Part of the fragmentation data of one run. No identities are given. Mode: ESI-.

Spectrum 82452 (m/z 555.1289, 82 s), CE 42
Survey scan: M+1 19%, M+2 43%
mass	Abundance [%]
237.0893	100
238.0912	13
239.0887	5
295.0470	3
297.0441	2

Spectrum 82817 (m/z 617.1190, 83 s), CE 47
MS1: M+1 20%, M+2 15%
mass	Abundance [%]
106.9816	3
139.0742	2
145.0359	1
191.9605	2
199.0631	2
203.0810	1
209.0758	2
216.9071	2
237.0244	2
237.0884	100
238.0860	14
239.0440	2
239.0899	9
240.0737	1
245.0574	1
246.0936	1
259.0652	1
297.0456	2
299.9922	1
344.8854	1
345.0710	1
356.9930	1
357.0392	6
358.0305	2

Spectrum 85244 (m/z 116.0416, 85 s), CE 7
mass	Abundance [%]
116.0355	30
116.0503	100

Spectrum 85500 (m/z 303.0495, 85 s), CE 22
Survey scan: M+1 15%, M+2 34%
mass	Abundance [%]
101.9109	5
116.0316	41
116.0485	36
116.1068	2
117.0351	3
117.0547	8
128.0339	2
129.0600	2
130.0505	2
130.0648	3
142.0598	3
159.0600	3
159.0871	5
183.0832	2
186.0262	2
186.0574	2
187.0568	5
194.0557	2
201.0851	4
201.1027	13
202.0833	2
203.0804	100
204.0405	2
204.0823	16
205.0749	6
216.9935	2
217.0808	2
234.9978	2
237.0891	3
245.0463	11
245.0907	71
246.0934	17
247.0964	3
249.0637	2
267.0348	4
267.0699	4

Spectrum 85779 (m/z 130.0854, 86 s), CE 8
mass	Abundance [%]
114.0208	22
114.0570	9
115.0441	20
128.0493	14
130.0840	100

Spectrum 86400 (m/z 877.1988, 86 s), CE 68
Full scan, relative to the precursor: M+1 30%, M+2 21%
mass	Abundance [%]
130.0876	1
193.0664	2
203.0827	1
204.0763	1
216.9117	1
237.0893	100
238.0896	10
239.0873	6
245.0892	2
248.9124	1
260.8687	2
297.0458	2
302.0825	1
356.9856	2
357.0402	2
386.1197	1
387.0036	1
394.9873	3
402.8078	2
460.7409	2
497.1768	1

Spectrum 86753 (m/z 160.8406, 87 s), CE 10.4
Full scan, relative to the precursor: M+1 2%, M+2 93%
mass	Abundance [%]
103.0530	100
113.9137	37
117.0396	4
118.0173	16
118.9845	30
134.0242	31
147.0442	84
160.8393	61

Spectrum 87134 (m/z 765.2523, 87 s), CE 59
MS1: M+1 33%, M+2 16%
mass	Abundance [%]
106.9766	1
116.0353	4
116.0477	2
201.1017	2
203.0810	4
204.0824	2
237.0896	100
238.0907	12
239.0624	2
239.0881	4
240.0964	2
245.0921	9
246.0923	1
260.8734	2

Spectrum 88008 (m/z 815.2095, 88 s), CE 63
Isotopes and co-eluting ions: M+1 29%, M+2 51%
mass	Abundance [%]
116.0258	2
116.0488	1
145.0956	1
203.0732	2
220.8883	1
228.8306	2
235.0588	1
237.0899	100
237.1591	1
238.0487	1
238.0915	12
238.8452	1
239.0666	3
239.0854	4
240.0985	1
245.0863	5
260.8741	3
264.7730	1
296.9243	2
297.0358	3
303.0400	1
311.0119	2
311.0567	2
343.0685	1
343.9783	1
379.0234	1
407.8536	1
436.9566	1
497.1801	1
522.0684	1

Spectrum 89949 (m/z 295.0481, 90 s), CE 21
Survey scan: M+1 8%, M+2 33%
mass	Abundance [%]
106.9787	2
193.0644	1
235.0772	1
237.0901	100
238.0924	16
239.0894	4

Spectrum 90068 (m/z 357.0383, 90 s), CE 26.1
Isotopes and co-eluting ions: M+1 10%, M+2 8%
mass	Abundance [%]
172.8819	2
183.8961	5
191.0496	4
237.0901	100
238.0909	17
239.0443	4
239.0840	14
245.0863	6
252.9753	4
302.9728	3
304.0040	3
318.9969	9
320.9976	5
322.0201	3

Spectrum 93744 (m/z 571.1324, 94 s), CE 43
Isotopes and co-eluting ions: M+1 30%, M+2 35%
mass	Abundance [%]
106.9275	2
116.0364	29
117.0349	6
128.8912	3
129.0555	2
142.0164	3
142.0453	2
159.0852	2
160.0804	2
172.0697	2
193.0538	2
193.8801	2
201.1002	7
202.0923	2
203.0808	81
204.0824	10
216.9072	2
223.0838	3
237.0494	6
237.0897	17
245.0899	100
246.0923	12
247.1003	3
249.0594	2
251.9189	2
252.8920	2
260.0811	2
267.0730	7
268.0760	4
269.0748	2
284.9337	2
286.9887	2
303.0417	4
305.0370	2
324.9824	2
326.0767	3

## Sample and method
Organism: Homo sapiens
Acquired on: Agilent 6550 QTOF
Preparation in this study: Chloroform-methanol (2:1) extraction split into aqueous and organic fractions, reconstituted in methanol-water with reserpine internal standard; HILIC and RPLC on Agilent 6550 Q-TOF, positive and negative ionization.
Sample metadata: material: follicular fluid; method: RPLC negative mode; fertility status: Control; sample source: Follicular fluid
Data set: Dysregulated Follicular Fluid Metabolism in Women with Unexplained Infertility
